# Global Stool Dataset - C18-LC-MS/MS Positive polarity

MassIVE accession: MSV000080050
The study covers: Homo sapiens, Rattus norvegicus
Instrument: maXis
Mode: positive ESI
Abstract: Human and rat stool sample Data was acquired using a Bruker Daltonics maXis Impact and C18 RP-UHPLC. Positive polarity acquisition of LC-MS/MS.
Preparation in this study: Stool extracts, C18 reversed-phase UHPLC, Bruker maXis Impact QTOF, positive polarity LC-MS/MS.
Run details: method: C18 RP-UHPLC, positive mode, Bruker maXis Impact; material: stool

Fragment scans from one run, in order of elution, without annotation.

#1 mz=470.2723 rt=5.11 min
strong (>30%): 345.186 470.272
medium (5-30%): 126.094 166.089 180.103 285.164 344.177 346.188
weak (<5%): 272.156 301.159

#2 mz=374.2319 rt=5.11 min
strong (>30%): 126.092 168.104 180.104 192.104 193.111 215.123 231.152 289.159 290.165 303.175

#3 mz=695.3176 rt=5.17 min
strong (>30%): 123.046 149.061 189.093 271.100 447.185 465.194 466.203
medium (5-30%): 137.061 325.150 623.279

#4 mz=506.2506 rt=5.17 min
strong (>30%): 180.104 202.066
medium (5-30%): 156.063 162.093 166.090 181.108 203.068 204.062
weak (<5%): 167.083 168.106

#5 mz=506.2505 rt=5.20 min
strong (>30%): 180.103 202.066
medium (5-30%): 126.093 150.092 156.061 160.077 168.105 200.054 203.069 204.063

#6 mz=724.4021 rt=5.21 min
strong (>30%): 474.230 599.316 724.402
medium (5-30%): 307.131 473.221 475.234 600.321 601.325
weak (<5%): 166.089 722.383

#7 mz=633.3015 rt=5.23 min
strong (>30%): 180.103 343.166 450.209 508.215 509.220 510.228 633.299
medium (5-30%): 329.148 344.172 465.234

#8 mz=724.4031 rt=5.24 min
strong (>30%): 474.231 599.316 600.321 724.403
medium (5-30%): 180.103 307.132 475.233 601.321
weak (<5%): 303.175 420.236

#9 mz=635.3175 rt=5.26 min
strong (>30%): 343.134 510.232 511.235 635.319
medium (5-30%): 344.138 512.237

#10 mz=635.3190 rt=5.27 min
strong (>30%): 343.135 510.233 511.235 635.319
medium (5-30%): 344.137 512.239

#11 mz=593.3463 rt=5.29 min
strong (>30%): 343.173 344.181 593.347
medium (5-30%): 345.185 468.259 469.265 470.271

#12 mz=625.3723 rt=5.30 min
strong (>30%): 344.180 468.259 469.262 593.346
medium (5-30%): 301.160 343.172 345.182 466.242 594.348 595.352

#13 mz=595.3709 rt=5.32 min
strong (>30%): 343.174 344.183 345.191 346.193 470.281 471.281 595.368
medium (5-30%): 468.261 469.268 593.350

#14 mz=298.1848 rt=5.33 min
strong (>30%): 166.089 211.127 212.135 213.142 225.144 285.166
medium (5-30%): 126.094 178.090 272.156 286.171

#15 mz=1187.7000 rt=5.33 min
strong (>30%): 595.364
medium (5-30%): 470.276 593.348 594.351 596.366 597.369

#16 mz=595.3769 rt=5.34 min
strong (>30%): 344.182 345.193 346.194 470.284 471.283 595.370
medium (5-30%): 166.090 180.106 343.174 472.284

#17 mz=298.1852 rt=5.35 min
strong (>30%): 126.094 152.075 166.090 211.127 212.134 213.143 225.143 272.157 285.166
medium (5-30%): 178.090

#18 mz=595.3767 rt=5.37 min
strong (>30%): 345.192 346.193 470.283 471.282 595.369
medium (5-30%): 126.094 166.090 180.105 344.180 472.282

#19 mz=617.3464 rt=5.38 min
strong (>30%): 148.076 202.087 315.175 492.260 617.343
medium (5-30%): 180.105 190.090 327.178 367.172 493.260

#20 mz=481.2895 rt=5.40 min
strong (>30%): 159.120 173.135 187.151 233.157 243.143 309.191 315.237 327.203 339.239 369.214

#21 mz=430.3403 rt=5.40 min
strong (>30%): 128.073 430.340
medium (5-30%): 129.077 140.106 149.133 161.137 166.091 180.103 297.125 412.332

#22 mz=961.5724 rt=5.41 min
strong (>30%): 315.238 369.211 375.260 387.224 427.255 445.266 481.290
medium (5-30%): 357.249 385.245 405.236

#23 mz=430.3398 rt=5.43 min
strong (>30%): 128.073 430.339
medium (5-30%): 100.077 161.135 168.105 180.105 193.124 255.215 273.231 414.245

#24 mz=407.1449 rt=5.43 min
strong (>30%): 286.031 288.028 318.059
medium (5-30%): 258.035 259.040 260.033 287.037 289.032 320.054 364.099

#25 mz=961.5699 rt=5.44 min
strong (>30%): 155.073 315.236 369.216 375.260 376.262 385.249 387.221 403.257 445.265 481.290

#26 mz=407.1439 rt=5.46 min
strong (>30%): 286.033
medium (5-30%): 126.094 168.106 180.105 241.128 258.040 287.034 288.030 318.055 346.090

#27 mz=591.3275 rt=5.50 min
strong (>30%): 299.144 345.187 466.241 470.274
medium (5-30%): 300.147 343.172 344.179 467.244 468.252 591.327

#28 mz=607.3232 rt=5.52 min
strong (>30%): 180.104 303.175 315.137
medium (5-30%): 181.108 301.158 304.177 313.122 316.142 464.224 590.373

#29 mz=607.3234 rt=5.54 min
strong (>30%): 180.104 303.174 358.178
medium (5-30%): 126.092 168.103 181.108 301.159 315.138 482.240 590.375

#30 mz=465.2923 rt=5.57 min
strong (>30%): 133.066 133.102 161.098 168.099 180.105 193.122 273.185 299.143 389.240 411.269

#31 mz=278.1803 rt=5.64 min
strong (>30%): 112.078 123.046 131.051 149.063 168.141 278.179
medium (5-30%): 103.058 133.067 147.082 193.089

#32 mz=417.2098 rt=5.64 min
strong (>30%): 232.100 292.123
medium (5-30%): 126.094 180.103 218.084 246.116 274.113 293.126 295.150 417.208

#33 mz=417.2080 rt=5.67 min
strong (>30%): 232.100 292.121
medium (5-30%): 126.092 162.096 180.104 193.114 204.104 274.112 293.128 295.148

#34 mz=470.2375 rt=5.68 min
strong (>30%): 345.150 346.154
medium (5-30%): 126.092 136.076 139.051 145.102 166.090 180.106 317.147 327.133

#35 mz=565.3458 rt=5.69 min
strong (>30%): 180.103 315.174 316.177 422.248 441.267
medium (5-30%): 412.263 423.252 424.260 440.256 547.331

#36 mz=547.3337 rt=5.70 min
strong (>30%): 272.154 297.164 298.171 422.249 547.335
medium (5-30%): 180.103 271.148 299.175 423.253 424.261

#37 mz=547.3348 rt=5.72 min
strong (>30%): 272.154 297.163 298.171 422.249 547.335
medium (5-30%): 180.104 271.147 299.176 423.253 424.258

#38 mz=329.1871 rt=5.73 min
strong (>30%): 329.186
medium (5-30%): 107.050 133.067 148.073 150.085 188.070 192.101 204.094 206.119 217.824

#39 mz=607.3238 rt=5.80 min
strong (>30%): 180.105 303.175
medium (5-30%): 181.108 304.177
weak (<5%): 124.078 301.159 482.236

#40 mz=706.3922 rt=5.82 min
strong (>30%): 706.392
medium (5-30%): 289.122 439.193 581.305 582.309
weak (<5%): 126.093 180.103 343.171 440.195 456.221

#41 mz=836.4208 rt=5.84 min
strong (>30%): 836.419
medium (5-30%): 155.073 180.104 243.144 343.168 593.333 595.355 596.359 711.332 712.342

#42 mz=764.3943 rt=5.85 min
strong (>30%): 764.395
medium (5-30%): 155.070 180.104 343.169 347.126 439.195 514.222 639.308 640.313
weak (<5%): 303.137

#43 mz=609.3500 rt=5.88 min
strong (>30%): 180.103 303.173
medium (5-30%): 124.077 181.107 182.083 304.178 359.200 484.285 485.287
weak (<5%): 287.142

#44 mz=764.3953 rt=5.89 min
strong (>30%): 155.072 180.103 595.359 764.392
medium (5-30%): 113.075 129.103 173.081 181.104 639.302 762.436

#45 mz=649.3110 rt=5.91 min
strong (>30%): 133.066 137.061 139.041 168.104 173.098 180.103 280.152 297.118 435.187 595.271

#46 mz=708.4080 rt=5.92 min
strong (>30%): 180.104 404.222
medium (5-30%): 181.106 305.189 372.232 405.225 470.271 595.355 596.365 706.390

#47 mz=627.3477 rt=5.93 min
strong (>30%): 150.092 168.106 180.103 202.086 291.174 303.171 325.157 327.134 377.178 502.258

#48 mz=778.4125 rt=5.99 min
strong (>30%): 778.415
medium (5-30%): 155.073 180.104 317.153 343.170 455.213 653.326
weak (<5%): 361.146 595.358 654.330

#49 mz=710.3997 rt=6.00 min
strong (>30%): 585.316 710.402
medium (5-30%): 126.092 180.103 293.132 460.227 583.359 584.363 586.311 708.439

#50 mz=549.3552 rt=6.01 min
strong (>30%): 299.181 300.190 301.192 549.355
medium (5-30%): 424.266 425.274 426.280
weak (<5%): 302.194

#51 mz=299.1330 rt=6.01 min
strong (>30%): 107.051 133.066 145.067
medium (5-30%): 105.071 108.054 134.070 159.082 245.099 248.086 263.110

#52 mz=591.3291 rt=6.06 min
strong (>30%): 299.144 466.243 467.244
medium (5-30%): 300.147 468.247 591.328

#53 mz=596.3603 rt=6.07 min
strong (>30%): 133.066 299.137 300.146 301.148 345.184 467.242 468.245 469.249 470.270
medium (5-30%): 107.050

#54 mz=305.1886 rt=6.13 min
strong (>30%): 180.104
medium (5-30%): 120.082 121.090 128.062 136.078 138.091 152.074 164.070 166.087 289.229

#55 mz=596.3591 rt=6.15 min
strong (>30%): 345.183 470.270 471.273
medium (5-30%): 166.087 168.102 180.104 344.175 346.187 468.244 596.356

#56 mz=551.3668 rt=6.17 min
strong (>30%): 300.186 301.194 426.281 551.365
medium (5-30%): 126.094 299.178 302.197 425.270 427.284 549.350

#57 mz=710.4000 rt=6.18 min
strong (>30%): 343.168 468.257 585.315 586.320
medium (5-30%): 180.101 331.170 344.173 456.255 457.261 710.405

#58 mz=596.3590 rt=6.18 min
strong (>30%): 345.186 470.270 596.356
medium (5-30%): 126.093 166.089 180.104 344.175 346.186 471.274 472.279

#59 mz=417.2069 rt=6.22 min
strong (>30%): 232.098 292.122
medium (5-30%): 134.098 166.087 204.106 293.124 295.146 302.144 345.182 417.204

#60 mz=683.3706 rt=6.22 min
strong (>30%): 194.118 204.104 266.104 303.173
medium (5-30%): 180.105 250.111 267.105 268.119 319.204 391.191
